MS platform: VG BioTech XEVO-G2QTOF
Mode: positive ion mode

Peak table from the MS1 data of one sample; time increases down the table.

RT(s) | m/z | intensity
67 | 259.964 | 1.6e2
67 | 251.069 | 1.6e2
67 | 100.040 | 1.4e2
67 | 231.968 | 3.1e2
67 | 286.916 | 2.2e2
67 | 226.068 | 1.7e2
67 | 393.986 | 1.3e2
68 | 230.990 | 3.6e2
68 | 275.977 | 2.1e2
68 | 89.020 | 1.4e2
68 | 286.922 | 2.5e2
68 | 302.060 | 2.1e2
68 | 84.046 | 1.9e2
68 | 130.051 | 3.2e2
68 | 187.002 | 2.0e2
68 | 188.953 | 1.2e2
69 | 363.970 | 2.5e2
69 | 175.024 | 3.8e2
69 | 262.092 | 2.7e2
69 | 230.985 | 1.4e2
70 | 230.996 | 3.7e2
70 | 95.012 | 3.7e2
70 | 130.056 | 1.6e2
70 | 85.030 | 1.6e2
71 | 131.034 | 3.6e2
71 | 216.971 | 2.1e2
71 | 346.047 | 1.4e2
71 | 116.071 | 2.5e2
71 | 229.950 | 1.7e2
71 | 143.956 | 1.4e2
72 | 185.946 | 1.4e2
72 | 277.025 | 1.6e2
72 | 203.955 | 1.3e2
73 | 193.036 | 1.6e2
73 | 128.950 | 3.9e2
73 | 130.966 | 3.8e2
73 | 174.076 | 3.6e2
73 | 133.030 | 2.1e2
73 | 335.980 | 2.1e2
73 | 405.017 | 1.9e2
